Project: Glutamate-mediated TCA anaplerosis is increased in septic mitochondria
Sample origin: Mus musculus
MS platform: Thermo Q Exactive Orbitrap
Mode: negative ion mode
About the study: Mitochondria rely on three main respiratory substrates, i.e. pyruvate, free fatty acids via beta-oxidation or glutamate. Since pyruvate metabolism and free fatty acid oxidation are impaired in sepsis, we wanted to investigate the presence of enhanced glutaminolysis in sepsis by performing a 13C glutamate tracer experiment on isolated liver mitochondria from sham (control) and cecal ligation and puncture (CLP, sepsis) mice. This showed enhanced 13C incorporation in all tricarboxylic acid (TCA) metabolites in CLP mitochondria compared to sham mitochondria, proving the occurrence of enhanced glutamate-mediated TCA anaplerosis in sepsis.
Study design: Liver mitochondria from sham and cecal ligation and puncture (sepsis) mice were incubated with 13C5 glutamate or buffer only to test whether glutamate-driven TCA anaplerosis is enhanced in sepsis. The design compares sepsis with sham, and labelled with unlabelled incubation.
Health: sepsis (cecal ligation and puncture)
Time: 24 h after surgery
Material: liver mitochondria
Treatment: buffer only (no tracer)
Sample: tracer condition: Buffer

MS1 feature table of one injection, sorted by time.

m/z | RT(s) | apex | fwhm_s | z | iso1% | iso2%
242.141 | 1662 | 4.5e5 | 8 | 1 | 12 | -
321.131 | 1662 | 7.3e5 | 6 | 1 | 15 | -
283.212 | 1662 | 7.1e5 | 29 | - | - | -
263.166 | 1662 | 5.3e5 | 6 | 1 | 18 | -
239.127 | 1663 | 3.0e6 | 6 | 1 | 11 | -
169.087 | 1663 | 1.3e6 | 8 | 1 | 10 | -
141.092 | 1663 | 7.8e5 | 10 | 1 | 10 | -
248.081 | 1663 | 3.9e5 | 5 | - | - | -
143.072 | 1663 | 2.8e5 | 9 | - | - | -
282.208 | 1664 | 3.8e6 | 32 | - | - | -
547.330 | 1664 | 7.2e5 | 7 | 1 | 32 | -
381.193 | 1665 | 1.6e6 | 5 | 1 | 20 | -
321.172 | 1665 | 6.3e5 | 6 | 1 | 21 | -
490.315 | 1665 | 3.2e5 | 7 | 1 | 28 | -
408.311 | 1666 | 1.3e6 | 7 | 1 | 23 | -
197.098 | 1667 | 5.3e5 | 8 | 1 | 16 | -
222.151 | 1667 | 2.1e5 | 7 | - | - | -
278.177 | 1668 | 9.2e5 | 6 | 1 | 18 | -
514.286 | 1668 | 5.6e5 | 6 | 1 | 27 | -
211.135 | 1668 | 4.4e5 | 80 | - | - | -
241.182 | 1668 | 3.7e5 | 8 | 1 | 13 | -
372.186 | 1668 | 2.4e5 | 8 | 1 | 25 | -
349.251 | 1668 | 2.0e5 | 16 | - | - | -
299.235 | 1669 | 1.6e6 | 24 | 1 | 17 | -
300.219 | 1669 | 4.9e5 | 8 | 1 | 14 | -
194.083 | 1669 | 3.9e5 | 5 | - | - | -
360.240 | 1669 | 2.2e5 | 9 | 1 | 26 | -
359.235 | 1669 | 2.0e5 | 6 | - | - | -
447.136 | 1670 | 1.4e6 | 5 | 1 | 19 | -
169.124 | 1670 | 2.4e5 | 12 | - | - | -
251.166 | 1670 | 1.9e5 | 8 | - | - | -
235.135 | 1673 | 1.6e6 | 8 | 1 | 16 | -
324.292 | 1674 | 2.7e5 | 8 | - | - | -
329.246 | 1675 | 4.7e5 | 5 | 1 | 18 | -
263.166 | 1675 | 2.9e5 | 8 | 1 | 16 | -
227.214 | 1675 | 4.9e5 | 5 | 1 | 12 | -
270.209 | 1675 | 3.6e5 | 7 | 1 | 16 | -
343.214 | 1676 | 2.1e5 | 6 | - | - | -
87.045 | 1678 | 4.6e6 | 5 | - | - | -
419.293 | 1680 | 4.4e5 | 12 | 1 | 26 | -
344.245 | 1681 | 1.7e6 | 7 | 1 | 20 | -
342.230 | 1681 | 3.8e5 | 13 | 1 | 23 | -
494.398 | 1681 | 2.6e5 | 6 | 1 | 31 | -
320.201 | 1681 | 2.4e5 | 8 | 1 | 19 | 35
362.282 | 1681 | 1.9e5 | 7 | - | - | -
157.107 | 1681 | 1.8e5 | 19 | - | - | -
467.351 | 1682 | 6.2e5 | 7 | 1 | 30 | -
317.246 | 1682 | 6.1e5 | 7 | 1 | 18 | -
257.224 | 1682 | 4.7e5 | 8 | 1 | 14 | -
226.182 | 1682 | 2.8e5 | 16 | - | - | -
283.112 | 1683 | 3.2e5 | 5 | - | - | -
515.409 | 1684 | 4.7e5 | 5 | 1 | 30 | -
536.432 | 1684 | 4.6e5 | 6 | 1 | 33 | -
513.393 | 1684 | 2.5e5 | 5 | 1 | 37 | -
394.184 | 1685 | 3.2e6 | 6 | 1 | 18 | -
483.343 | 1685 | 2.0e6 | 4 | 1 | 25 | 4
126.129 | 1685 | 1.4e6 | 6 | 1 | 8 | -
298.203 | 1685 | 1.1e6 | 12 | 1 | 18 | -
565.347 | 1685 | 7.0e5 | 5 | 1 | 26 | -
461.361 | 1685 | 5.7e5 | 4 | 1 | 22 | -
298.165 | 1685 | 4.7e5 | 6 | 1 | 14 | -
412.270 | 1685 | 4.1e5 | 6 | 1 | 27 | -
531.404 | 1685 | 3.8e5 | 5 | 1 | 26 | -
284.185 | 1685 | 3.3e5 | 6 | - | - | -
476.187 | 1685 | 3.0e5 | 6 | 1 | 20 | -
315.155 | 1685 | 3.0e5 | 6 | - | - | -
356.207 | 1685 | 2.8e5 | 6 | - | - | -
434.177 | 1685 | 2.7e5 | 7 | - | - | -
488.409 | 1685 | 2.5e5 | 5 | - | - | -
380.168 | 1685 | 2.3e5 | 6 | - | - | -
383.256 | 1685 | 2.1e5 | 8 | - | - | -
514.450 | 1685 | 4.1e5 | 6 | 1 | 30 | -
325.149 | 1685 | 3.6e5 | 6 | - | - | -
562.453 | 1685 | 3.5e5 | 6 | 1 | 28 | -
352.173 | 1685 | 3.2e5 | 7 | - | - | -
288.136 | 1685 | 2.0e5 | 5 | - | - | -
172.135 | 1685 | 1.9e5 | 6 | - | - | -
483.154 | 1686 | 2.9e5 | 14 | 1 | 27 | -
292.157 | 1686 | 1.9e5 | 5 | - | - | -
626.429 | 1687 | 2.2e5 | 4 | 1 | 36 | -
280.193 | 1687 | 8.5e5 | 9 | 1 | 17 | -
431.222 | 1687 | 5.0e5 | 6 | 1 | 25 | 34
284.224 | 1687 | 2.8e5 | 19 | - | - | -
477.249 | 1687 | 2.1e5 | 6 | - | - | -
356.245 | 1688 | 2.9e5 | 6 | 1 | 18 | -
250.182 | 1688 | 2.2e5 | 9 | - | - | -
531.335 | 1689 | 4.6e5 | 9 | 1 | 40 | -
340.306 | 1689 | 1.8e5 | 12 | - | - | -
337.287 | 1689 | 2.4e6 | 9 | 1 | 23 | -
315.266 | 1689 | 1.2e6 | 11 | 1 | 20 | -
277.146 | 1690 | 6.4e5 | 6 | 1 | 20 | -
290.177 | 1690 | 5.4e5 | 6 | 1 | 18 | -
254.214 | 1690 | 1.9e5 | 8 | - | - | -
206.156 | 1690 | 9.3e5 | 8 | 1 | 16 | -
365.246 | 1690 | 4.1e5 | 8 | 1 | 23 | -
285.118 | 1690 | 3.4e5 | 5 | - | - | -
233.156 | 1690 | 2.4e5 | 8 | - | - | -
283.257 | 1690 | 2.1e5 | 15 | - | - | -
393.230 | 1692 | 2.3e6 | 7 | 1 | 24 | 2
193.124 | 1692 | 4.3e5 | 9 | 1 | 17 | -
